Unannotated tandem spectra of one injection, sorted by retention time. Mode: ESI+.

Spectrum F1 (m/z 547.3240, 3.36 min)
[545.206] 999
[545.164] 932
[121.849] 812
[307.148] 746
[158.082] 719
[543.982] 706
[250.157] 653
[396.136] 653
[252.714] 639
[269.157] 639
[369.186] 639
[402.747] 639
[171.081] 626
[263.088] 626
[232.017] 599
[479.660] 599
[225.150] 586
[233.070] 586
[291.034] 586
[337.108] 586
[321.091] 573
[384.146] 559

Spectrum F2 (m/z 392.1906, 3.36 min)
[260.152] 999
[392.191] 977
[311.092] 322
[189.064] 311
[325.709] 305
[151.038] 289
[186.081] 272
[143.100] 266
[242.141] 266
[177.097] 261
[209.073] 261
[261.150] 261
[183.104] 250
[203.113] 250
[375.149] 250
[121.066] 244
[136.081] 244
[357.234] 244
[368.177] 244
[195.101] 228
[389.269] 222
[373.243] 216

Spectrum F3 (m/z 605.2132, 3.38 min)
[605.216] 999
[603.208] 776
[603.291] 330
[267.163] 291
[550.023] 247
[501.140] 242
[559.639] 238
[111.900] 233
[320.749] 233
[411.110] 218
[297.164] 213
[201.087] 209
[307.149] 209
[366.121] 209
[421.252] 209
[478.157] 209
[321.162] 204
[453.124] 204
[307.096] 199
[525.270] 199
[295.156] 189
[176.060] 184

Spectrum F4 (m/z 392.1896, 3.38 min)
[260.151] 999
[392.192] 834
[261.160] 205
[172.064] 176
[312.100] 170
[311.094] 155
[122.038] 147
[173.076] 144
[390.263] 142
[242.139] 136
[321.270] 136
[167.129] 126
[351.173] 126
[210.070] 123
[215.087] 123
[283.169] 123
[341.105] 121
[131.044] 118
[151.040] 118
[234.104] 118
[284.161] 118
[375.168] 118

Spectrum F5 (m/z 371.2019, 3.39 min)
[369.222] 999
[124.085] 519
[209.150] 511
[201.127] 464
[225.079] 448
[311.134] 425
[368.429] 409
[354.044] 393
[248.115] 362
[345.146] 354
[134.126] 338
[219.134] 338
[292.084] 338
[340.176] 330
[121.105] 315
[137.058] 315
[193.154] 315
[224.145] 315
[269.284] 315
[326.161] 299
[369.282] 299
[349.013] 291

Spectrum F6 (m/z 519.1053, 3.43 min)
[519.109] 999
[211.095] 709
[133.063] 397
[333.117] 374
[367.044] 374
[281.077] 343
[307.141] 336
[164.992] 328
[181.052] 328
[479.189] 328
[438.143] 320
[515.134] 313
[120.083] 297
[498.483] 297
[517.133] 282
[517.223] 282
[340.176] 275
[267.157] 259
[368.135] 252
[281.133] 244
[300.091] 236
[483.241] 236

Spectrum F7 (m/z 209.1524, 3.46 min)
[209.150] 999
[177.059] 902
[137.097] 569
[173.144] 569
[192.107] 559
[109.107] 516
[207.109] 516
[133.098] 494
[163.075] 494
[134.036] 462
[191.063] 451
[178.057] 440
[191.149] 430
[130.039] 408
[149.094] 387
[118.037] 365
[127.114] 365
[191.083] 344
[134.108] 333
[136.085] 322
[175.111] 311
[127.855] 150

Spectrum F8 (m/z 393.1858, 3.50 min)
[393.190] 999
[167.068] 344
[358.676] 295
[99.048] 243
[349.151] 239
[223.008] 218
[341.156] 214
[353.167] 214
[279.127] 210
[230.117] 206
[343.122] 206
[268.066] 202
[125.100] 194
[221.119] 186
[297.098] 186
[261.109] 178
[137.095] 170
[269.061] 170
[270.097] 170
[311.154] 170
[211.104] 162
[277.952] 162

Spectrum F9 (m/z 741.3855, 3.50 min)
[741.384] 999
[267.157] 640
[351.173] 287
[335.169] 281
[401.166] 276
[396.163] 260
[636.794] 254
[512.250] 243
[136.995] 237
[169.002] 237
[189.164] 232
[338.962] 232
[339.123] 226
[624.141] 226
[193.968] 221
[362.944] 221
[500.205] 221
[515.174] 215
[133.104] 210
[197.080] 210
[316.096] 204
[686.105] 204

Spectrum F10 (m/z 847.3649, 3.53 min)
[267.158] 999
[603.207] 677
[268.165] 544
[139.045] 405
[266.142] 341
[163.078] 329
[232.083] 329
[265.141] 316
[479.227] 303
[471.183] 297
[830.737] 297
[175.991] 278
[181.052] 278
[423.727] 259
[604.214] 253
[674.735] 253
[435.126] 234
[570.068] 234
[300.056] 221
[383.151] 221
[332.126] 215
[507.227] 215

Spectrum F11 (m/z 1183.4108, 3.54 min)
[603.205] 999
[605.200] 401
[604.202] 327
[603.270] 189
[263.107] 180
[1183.423] 176
[840.708] 173
[475.166] 163
[82.945] 160
[383.151] 157
[546.960] 157
[787.214] 153
[985.707] 150
[403.146] 147
[448.463] 140
[897.266] 140
[207.100] 137
[1162.763] 137
[441.143] 134
[409.158] 124
[659.192] 124
[835.275] 124

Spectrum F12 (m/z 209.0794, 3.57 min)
[209.082] 999
[191.074] 297
[179.030] 222
[181.052] 214
[163.042] 207
[109.073] 195
[175.113] 195
[177.053] 188
[119.050] 180
[167.072] 176
[178.054] 173
[121.022] 169
[121.065] 169
[138.181] 169
[147.046] 165
[149.048] 158
[181.084] 158
[207.097] 158
[119.086] 154
[120.021] 154
[130.043] 154
[138.031] 150

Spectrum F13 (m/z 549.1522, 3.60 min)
[307.144] 999
[334.124] 784
[235.098] 770
[329.148] 728
[217.083] 685
[265.136] 685
[418.337] 642
[193.088] 628
[308.154] 614
[388.017] 614
[176.087] 599
[181.052] 599
[179.065] 585
[337.094] 570
[379.138] 570
[493.267] 556
[279.128] 528
[317.138] 514
[365.136] 514
[265.058] 500
[321.152] 500
[365.200] 500

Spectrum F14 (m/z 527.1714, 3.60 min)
[181.050] 999
[185.078] 556
[343.100] 270
[225.076] 239
[185.101] 215
[325.163] 215
[523.780] 215
[151.047] 200
[182.058] 200
[267.155] 196
[125.058] 192
[241.084] 192
[145.030] 180
[253.128] 180
[415.192] 180
[402.128] 172
[344.095] 168
[344.120] 168
[525.206] 168
[86.896] 165
[140.045] 161
[245.130] 157

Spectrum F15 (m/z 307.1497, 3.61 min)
[307.152] 999
[305.131] 135
[201.087] 85
[187.090] 76
[201.127] 76
[214.088] 76
[216.122] 76
[301.032] 76
[86.083] 73
[105.001] 73
[183.098] 73
[166.052] 68
[137.007] 66
[181.052] 65
[195.143] 62
[170.059] 60
[277.083] 60
[124.001] 59
[139.128] 57
[260.907] 57
[181.097] 56
[181.958] 54

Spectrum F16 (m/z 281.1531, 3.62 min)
[219.748] 999
[250.078] 968
[125.098] 938
[155.113] 922
[279.184] 815
[183.090] 799
[205.129] 799
[108.014] 784
[185.043] 768
[268.086] 753
[206.085] 738
[128.067] 676
[249.075] 676
[279.154] 676
[109.067] 630
[201.051] 630
[245.152] 630
[279.126] 630
[165.094] 615
[255.206] 599
[181.081] 553
[187.111] 553

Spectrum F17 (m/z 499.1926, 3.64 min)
[499.191] 999
[264.938] 237
[479.232] 237
[160.052] 233
[170.054] 233
[282.102] 233
[497.176] 219
[254.816] 210
[189.025] 205
[153.052] 201
[493.241] 201
[341.131] 196
[449.172] 196
[497.265] 196
[496.203] 192
[92.058] 187
[333.321] 187
[352.073] 187
[392.125] 187
[241.006] 182
[268.070] 182
[480.161] 182

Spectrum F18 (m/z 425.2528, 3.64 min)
[423.204] 999
[151.079] 882
[425.254] 725
[261.113] 598
[300.680] 578
[212.120] 539
[227.048] 529
[358.111] 529
[199.131] 519
[217.095] 500
[281.871] 500
[359.125] 500
[191.143] 490
[219.120] 490
[372.079] 490
[405.339] 490
[247.022] 480
[334.656] 480
[265.152] 470
[303.150] 470
[312.118] 470
[107.087] 460

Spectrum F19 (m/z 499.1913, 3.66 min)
[499.193] 999
[497.188] 258
[199.063] 181
[151.037] 172
[169.047] 163
[496.699] 138
[343.102] 136
[259.119] 129
[471.249] 122
[158.999] 120
[275.099] 120
[152.040] 118
[385.160] 116
[471.763] 116
[185.086] 113
[340.129] 113
[416.161] 111
[253.090] 106
[265.139] 106
[283.159] 106
[269.140] 104
[282.075] 104

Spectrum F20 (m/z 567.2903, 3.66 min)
[211.090] 999
[307.154] 985
[564.812] 957
[543.689] 929
[343.095] 900
[565.300] 872
[379.149] 830
[285.135] 816
[409.191] 788
[565.341] 774
[183.069] 745
[337.114] 745
[208.073] 718
[250.148] 718
[325.198] 703
[363.177] 703
[562.665] 689
[131.087] 675
[371.146] 675
[546.216] 675
[297.723] 661
[565.156] 661

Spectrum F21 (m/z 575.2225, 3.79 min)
[365.136] 999
[233.079] 287
[366.134] 287
[320.100] 215
[381.051] 215
[393.180] 215
[365.257] 211
[367.215] 207
[345.997] 203
[401.106] 203
[97.940] 191
[157.099] 187
[237.110] 171
[289.141] 171
[458.082] 171
[573.414] 171
[464.185] 167
[329.093] 163
[207.106] 159
[502.187] 159
[539.344] 159
[179.001] 155

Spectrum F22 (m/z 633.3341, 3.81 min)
[365.143] 999
[564.342] 834
[614.709] 659
[568.112] 649
[512.183] 608
[294.172] 577
[253.077] 567
[630.871] 546
[540.273] 536
[558.203] 536
[335.182] 525
[549.164] 525
[478.256] 515
[544.352] 515
[199.102] 505
[217.106] 495
[365.183] 495
[147.077] 474
[337.092] 474
[313.106] 464
[133.104] 453
[340.168] 453

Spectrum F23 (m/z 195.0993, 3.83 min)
[195.101] 999
[133.086] 599
[180.958] 452
[91.058] 442
[93.074] 421
[135.117] 337

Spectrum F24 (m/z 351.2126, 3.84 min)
[351.215] 999
[349.196] 147
[308.150] 78
[235.093] 71
[333.208] 64
[207.009] 54
[214.810] 54
[218.075] 53
[262.317] 53
[343.174] 53
[176.954] 52
[143.109] 49
[253.062] 49
[148.097] 48
[217.124] 47
[330.322] 46
[196.117] 45
[336.139] 45
[99.912] 44
[112.026] 44
[327.687] 43
[349.025] 43

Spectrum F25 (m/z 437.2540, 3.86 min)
[437.255] 999
[417.165] 732
[435.007] 552
[152.044] 542
[357.117] 523
[399.148] 495
[420.166] 495
[330.181] 476
[435.178] 476
[253.122] 457
[141.126] 428
[262.150] 419
[275.066] 409
[382.139] 409
[391.132] 409
[418.031] 409
[181.044] 400
[233.088] 400
[313.120] 400
[249.148] 380
[279.011] 380
[282.225] 371

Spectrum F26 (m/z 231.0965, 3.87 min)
[231.096] 999
[93.074] 816
[211.069] 634
[191.063] 621
[211.194] 573
[107.085] 524
[183.096] 402
[146.995] 390
[184.074] 378
[201.158] 378
[147.033] 341

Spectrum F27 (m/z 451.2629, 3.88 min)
[451.263] 999
[449.219] 364
[449.259] 356
[299.170] 270
[429.156] 270
[322.205] 243
[277.090] 239
[276.153] 234
[449.733] 225
[436.253] 216
[297.095] 211
[263.127] 207
[408.100] 207
[433.252] 203
[176.208] 194
[434.185] 194
[448.235] 194
[449.083] 194
[369.178] 189
[267.158] 180
[357.874] 180
[416.060] 180

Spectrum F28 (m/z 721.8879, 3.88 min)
[721.897] 999
[664.128] 464
[718.516] 438
[381.188] 385
[719.887] 385
[249.116] 372
[405.193] 366
[419.106] 353
[365.201] 320
[333.095] 313
[407.204] 313
[675.160] 294
[617.249] 287
[181.049] 281
[533.058] 281
[719.161] 281
[223.091] 274
[718.375] 274
[394.236] 268
[395.205] 268
[379.161] 261
[505.180] 261

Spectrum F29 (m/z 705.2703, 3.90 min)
[181.049] 999
[343.101] 464
[326.092] 413
[344.121] 331
[393.241] 275
[188.082] 255
[340.286] 255
[335.180] 250
[306.681] 245
[367.208] 245
[351.229] 240
[123.047] 235
[199.060] 235
[293.166] 235
[701.213] 235
[167.064] 229
[241.068] 229
[413.162] 229
[685.872] 229
[111.049] 224
[264.112] 219
[101.061] 214

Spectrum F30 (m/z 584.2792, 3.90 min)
[584.284] 999
[184.073] 901
[413.191] 727
[312.188] 652
[218.172] 640
[349.211] 619
[397.119] 586
[233.082] 565
[267.074] 565
[397.178] 565
[239.128] 554
[187.071] 510
[575.738] 500
[226.167] 489
[555.245] 489
[266.161] 467
[396.191] 467
[268.093] 456
[311.225] 456
[333.175] 456
[365.140] 456
[412.325] 456

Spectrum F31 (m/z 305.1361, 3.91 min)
[305.134] 999
[259.139] 231
[284.115] 219
[282.098] 215
[143.071] 188
[145.102] 184
[219.028] 184
[198.093] 176
[303.150] 176
[173.109] 172
[177.084] 172
[223.109] 172
[287.199] 168
[233.079] 161
[151.108] 157
[289.172] 157
[95.047] 149
[303.115] 149
[196.834] 141
[263.030] 133
[263.130] 133
[295.026] 133

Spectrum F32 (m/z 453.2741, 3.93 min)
[453.278] 999
[451.267] 960
[444.149] 359
[323.213] 320
[194.787] 292
[265.081] 265
[283.076] 248
[435.264] 243
[450.273] 243
[105.068] 237
[437.251] 232
[149.092] 226
[193.049] 226
[319.147] 226
[451.186] 226
[356.230] 221
[375.454] 221
[436.211] 215
[257.080] 210
[395.130] 210
[282.145] 204
[435.202] 204

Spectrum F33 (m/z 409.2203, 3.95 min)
[407.202] 999
[409.215] 591
[407.153] 435
[387.872] 380
[277.149] 374
[183.150] 360
[317.208] 360
[173.099] 340
[193.168] 320
[395.265] 320
[187.114] 313
[296.049] 313
[335.184] 306
[154.024] 299
[181.057] 299
[353.044] 285
[190.091] 279
[211.116] 272
[227.129] 272
[391.250] 272
[194.118] 265
[321.098] 265

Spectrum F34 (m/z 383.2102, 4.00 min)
[383.207] 999
[363.092] 830
[246.300] 446
[288.080] 428
[311.186] 419
[149.055] 410
[329.173] 401
[125.102] 392
[325.069] 392
[229.073] 384
[347.190] 384
[331.271] 375
[183.031] 366
[321.259] 357
[381.207] 357
[349.255] 339
[193.116] 321
[220.087] 294
[331.184] 294
[381.167] 294
[267.087] 285
[320.182] 277

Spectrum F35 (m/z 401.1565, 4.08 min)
[383.144] 999
[399.195] 787
[245.136] 737
[342.110] 726
[384.148] 676
[241.102] 605
[119.051] 596
[368.120] 585
[167.069] 555
[202.082] 545
[324.108] 535
[248.077] 494
[366.201] 494
[148.112] 484
[180.108] 484
[369.125] 484
[266.099] 474
[249.082] 464
[372.182] 464
[218.069] 454
[228.962] 454
[399.220] 454

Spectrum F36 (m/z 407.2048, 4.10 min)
[407.202] 999
[405.186] 329
[300.208] 271
[119.090] 262
[369.086] 258
[299.171] 249
[287.847] 231
[390.239] 226
[251.131] 222
[307.144] 222
[391.215] 222
[333.176] 209
[333.139] 204
[96.016] 200
[252.127] 200
[255.057] 195
[349.176] 195
[345.198] 186
[363.210] 186
[175.071] 182
[309.167] 182
[373.208] 182

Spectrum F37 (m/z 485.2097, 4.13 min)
[485.217] 999
[483.298] 179
[442.159] 145
[483.247] 128
[163.085] 112
[233.073] 110
[210.122] 104
[251.121] 99
[169.082] 97
[321.094] 95
[396.682] 95
[476.035] 95
[223.124] 91
[263.204] 91
[415.147] 91
[132.156] 89
[405.078] 89
[202.997] 84
[375.137] 84
[222.001] 82
[260.094] 80
[276.156] 80

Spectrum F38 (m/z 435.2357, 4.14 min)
[435.234] 999
[433.217] 509
[152.044] 380
[184.093] 374
[433.138] 367
[415.171] 361
[303.170] 316
[418.177] 316
[220.134] 303
[396.107] 303
[217.957] 297
[389.221] 290
[419.236] 284
[179.065] 277
[321.112] 277
[418.283] 277
[151.111] 271
[201.053] 271
[343.222] 264
[351.072] 264
[209.087] 258
[205.934] 251

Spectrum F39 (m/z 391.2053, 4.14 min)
[391.211] 999
[246.088] 254
[137.060] 248
[257.015] 248
[257.162] 233
[111.023] 228
[154.093] 228
[213.130] 223
[333.168] 223
[189.082] 217
[360.163] 217
[389.123] 217
[138.059] 212
[228.134] 212
[355.156] 207
[357.128] 207
[151.040] 202
[203.090] 202
[283.082] 202
[273.194] 191
[149.019] 176
[191.008] 176

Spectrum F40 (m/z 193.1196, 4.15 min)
[193.122] 999
[164.119] 228
[191.154] 213
[191.080] 209
[111.080] 179
[135.036] 170
[165.092] 165
[135.054] 145
[164.872] 49

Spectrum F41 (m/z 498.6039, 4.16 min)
[498.601] 999
[496.287] 455
[491.933] 379
[495.905] 360
[205.038] 348
[124.045] 341
[276.153] 341
[479.267] 329
[496.664] 329
[377.210] 322
[283.149] 316
[488.210] 316
[463.212] 310
[470.661] 310
[402.938] 303
[492.176] 297
[460.975] 285
[479.167] 285
[221.140] 278
[306.273] 278
[332.155] 272
[417.169] 272

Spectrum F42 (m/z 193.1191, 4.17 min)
[193.121] 999
[135.058] 402
[133.073] 277
[134.890] 212
[135.082] 203
[158.069] 190
[173.133] 190
[157.070] 186
[116.969] 173
[163.050] 169
[133.102] 156
[131.078] 151
[141.867] 130
[191.154] 125
[151.949] 121
[161.063] 112
[136.955] 56

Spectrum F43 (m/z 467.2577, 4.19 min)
[467.263] 999
[465.236] 532
[465.287] 487
[465.241] 455
[294.135] 384
[245.031] 365
[457.133] 346
[299.105] 340
[123.080] 333
[335.683] 333
[160.087] 327
[361.244] 327
[131.087] 320
[255.076] 301
[315.078] 301
[351.144] 295
[119.079] 282
[120.937] 282
[233.070] 282
[319.062] 282
[448.278] 282
[167.108] 269

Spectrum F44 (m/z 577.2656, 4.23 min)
[365.137] 999
[575.321] 599
[107.023] 590
[560.262] 504
[325.073] 495
[291.153] 485
[315.160] 485
[184.069] 476
[175.116] 466
[217.080] 466
[519.289] 466
[540.002] 466
[109.069] 457
[231.136] 447
[395.094] 447
[521.201] 447
[562.274] 447
[577.258] 447
[325.199] 438
[522.183] 438
[558.364] 438
[165.130] 419

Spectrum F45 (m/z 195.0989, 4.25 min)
[195.097] 999
[135.056] 628
[193.169] 539
[193.091] 389
[107.085] 380
[155.108] 362
[177.137] 354
[155.994] 345
[161.059] 336
[154.972] 318
[129.060] 292
[174.977] 274
[135.075] 265

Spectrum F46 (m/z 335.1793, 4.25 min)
[167.075] 999
[288.087] 856
[326.162] 675
[205.124] 649
[230.054] 636
[100.048] 610
[157.107] 610
[137.952] 597
[109.032] 558
[241.087] 558
[105.111] 532
[120.858] 532
[211.058] 532
[237.040] 506
[309.949] 506
[117.070] 493
[315.128] 493
[269.016] 480
[168.072] 441
[313.332] 441
[331.025] 428
[333.156] 415

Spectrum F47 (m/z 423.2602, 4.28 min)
[421.224] 999
[421.277] 616
[130.071] 585
[322.137] 585
[167.070] 553
[214.047] 542
[370.733] 542
[143.844] 489
[235.172] 489
[329.195] 489
[237.111] 478
[305.076] 478
[376.677] 478
[125.102] 468
[373.270] 468
[249.126] 457
[420.247] 457
[378.096] 446
[401.135] 446
[233.161] 436
[304.204] 436
[191.149] 425

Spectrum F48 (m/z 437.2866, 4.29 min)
[437.285] 999
[435.267] 283
[435.239] 259
[435.255] 186
[277.146] 134
[435.212] 126
[192.086] 84
[195.101] 81
[267.172] 81
[124.078] 80
[102.066] 78
[105.986] 78
[399.160] 77
[137.065] 75
[199.122] 75
[207.067] 74
[270.046] 73
[321.120] 73
[435.108] 73
[201.110] 71
[223.109] 71
[403.115] 71

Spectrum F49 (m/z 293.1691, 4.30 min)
[186.135] 999
[223.094] 999
[171.115] 859
[105.072] 806
[291.151] 806
[147.014] 789
[264.142] 789
[207.084] 771
[215.099] 771
[181.119] 754
[159.160] 736
[197.122] 701
[209.125] 701
[263.056] 701
[275.185] 701
[277.172] 666
[127.116] 648
[140.104] 613
[142.075] 613
[161.076] 613
[219.176] 596
[159.114] 561

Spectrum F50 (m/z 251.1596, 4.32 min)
[251.163] 999
[249.149] 215
[241.099] 156
[168.049] 139
[200.095] 119
[226.020] 113
[86.096] 111
[95.105] 109
[203.096] 106
[176.105] 104
[231.139] 100
[219.094] 91
[189.162] 85
[232.105] 82
[109.028] 80
[233.146] 80
[249.109] 76
[223.071] 72
[234.144] 70
[188.984] 65
[217.083] 65
[115.962] 63

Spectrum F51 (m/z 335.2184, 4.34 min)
[335.222] 999
[321.905] 517
[219.082] 482
[138.992] 447
[333.197] 429
[277.181] 412
[325.701] 368
[265.074] 359
[291.176] 359
[235.159] 351
[333.114] 351
[333.148] 342
[225.103] 333
[289.051] 315
[317.177] 315
[275.175] 307
[269.183] 298
[91.103] 263
[317.209] 245
[151.001] 237
[279.221] 237
[225.079] 219

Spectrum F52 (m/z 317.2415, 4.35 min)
[198.186] 999
[105.035] 754
[215.090] 716
[149.061] 537
[199.190] 509
[241.062] 490
[191.110] 471
[115.042] 434
[167.088] 424
[317.246] 368
[284.091] 349
[139.076] 320
[264.106] 320
[280.150] 311
[301.057] 273
[315.212] 264
[221.113] 236
[292.033] 236
[265.904] 226
[277.150] 217
[265.184] 170
[228.042] 75

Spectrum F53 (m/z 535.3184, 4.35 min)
[533.308] 999
[419.251] 620
[150.070] 546
[379.731] 546
[535.325] 537
[531.593] 500
[374.201] 481
[383.086] 472
[517.327] 472
[261.113] 453
[297.047] 453
[533.213] 453
[189.096] 444
[199.066] 444
[174.101] 426
[530.891] 426
[214.099] 416
[143.977] 407
[235.013] 398
[249.116] 398
[281.962] 398
[137.053] 389

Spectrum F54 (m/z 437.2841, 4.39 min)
[437.284] 999
[435.269] 529
[435.240] 470
[183.028] 262
[149.065] 258
[181.062] 258
[326.696] 237
[322.133] 207
[128.119] 199
[265.184] 195
[285.088] 195
[388.283] 195
[235.131] 190
[403.190] 190
[418.161] 190
[95.082] 182
[249.116] 182
[146.074] 178
[393.213] 178
[189.068] 174
[387.080] 174
[109.107] 169

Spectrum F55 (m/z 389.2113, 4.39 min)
[389.213] 999
[387.145] 452
[373.246] 404
[369.357] 375
[185.118] 333
[282.088] 321
[351.251] 315
[142.035] 309
[95.088] 303
[162.065] 303
[279.304] 303
[300.104] 297
[162.012] 268
[227.140] 268
[312.342] 262
[369.247] 262
[127.114] 250
[380.207] 244
[142.056] 238
[255.130] 238
[99.088] 232
[147.048] 220

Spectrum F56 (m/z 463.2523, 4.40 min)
[463.259] 999
[402.139] 566
[281.136] 559
[115.963] 472
[187.133] 472
[263.030] 409
[429.251] 401
[261.112] 370
[423.235] 370
[356.185] 362
[461.217] 362
[251.132] 346
[277.209] 346
[316.064] 346
[416.137] 346
[264.122] 338
[139.078] 330
[183.074] 330
[245.149] 330
[461.259] 322
[199.105] 315
[251.164] 315

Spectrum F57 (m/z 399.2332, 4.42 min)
[397.213] 999
[105.070] 980
[206.820] 923
[306.141] 923
[379.243] 886
[353.168] 867
[143.107] 849
[383.156] 849
[316.182] 792
[178.985] 773
[257.140] 754
[153.082] 735
[267.168] 735
[363.131] 735
[203.145] 716
[362.278] 716
[251.166] 697
[361.222] 679
[307.145] 660
[181.098] 641
[227.195] 641
[383.308] 641

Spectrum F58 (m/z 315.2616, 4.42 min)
[212.201] 999
[213.205] 528
[105.038] 463
[125.100] 439
[218.937] 422
[219.108] 374
[295.078] 374
[171.029] 366
[275.139] 349
[165.056] 325
[165.084] 317
[285.848] 300
[149.057] 268
[151.917] 260
[298.201] 260
[313.149] 260
[209.206] 235
[313.205] 235
[211.041] 219
[181.082] 138
[240.102] 122
[205.018] 49

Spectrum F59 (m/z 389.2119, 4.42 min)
[280.820] 999
[275.132] 950
[181.085] 902
[148.049] 886
[231.890] 870
[387.174] 854
[165.097] 838
[123.992] 789
[205.089] 773
[228.141] 741
[131.051] 693
[191.108] 693
[263.124] 693
[273.083] 661
[348.144] 628
[293.071] 612
[371.181] 612
[178.054] 596
[305.172] 596
[307.023] 596
[321.216] 596
[292.057] 580

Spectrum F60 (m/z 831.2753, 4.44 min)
[586.230] 999
[603.189] 999
[367.124] 948
[377.122] 931
[558.552] 914
[462.247] 863
[784.800] 863
[227.132] 830
[365.205] 830
[393.175] 830
[473.191] 830
[365.140] 813
[423.208] 813
[490.668] 813
[314.146] 779
[531.144] 779
[362.111] 762
[541.307] 762
[205.050] 745
[697.687] 745
[203.068] 728
[327.118] 728

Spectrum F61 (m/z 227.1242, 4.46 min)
[227.124] 999
[185.083] 225
[158.059] 222
[189.170] 199
[169.118] 161
[183.063] 158
[159.056] 154
[99.078] 143
[186.113] 139
[133.100] 131
[210.151] 131
[149.099] 124
[222.082] 120
[225.144] 120

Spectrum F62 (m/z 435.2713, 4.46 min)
[435.271] 999
[433.250] 219
[402.247] 171
[245.145] 145
[421.701] 142
[251.128] 140
[261.103] 140
[311.105] 140
[216.962] 131
[402.719] 131
[396.009] 128
[171.109] 117
[360.117] 117
[432.205] 108
[271.165] 105
[125.100] 102
[281.106] 102
[329.783] 102
[147.082] 100
[170.189] 100
[217.080] 100
[336.186] 100

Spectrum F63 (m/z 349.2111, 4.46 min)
[347.188] 999
[294.224] 682
[293.118] 658
[153.148] 645
[214.828] 621
[290.090] 572
[290.212] 572
[95.076] 560
[250.097] 548
[288.888] 548
[312.184] 548
[109.063] 536
[239.128] 536
[131.069] 524
[188.142] 524
[185.091] 512
[243.093] 512
[195.062] 500
[284.098] 500
[307.277] 500
[275.211] 475
[167.059] 463

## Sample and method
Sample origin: Homo sapiens
Instrument: maXis
Method: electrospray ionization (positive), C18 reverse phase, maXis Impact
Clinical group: healthy
Material: skin swab
Extract: ethanol-water (1:1)
Dataset: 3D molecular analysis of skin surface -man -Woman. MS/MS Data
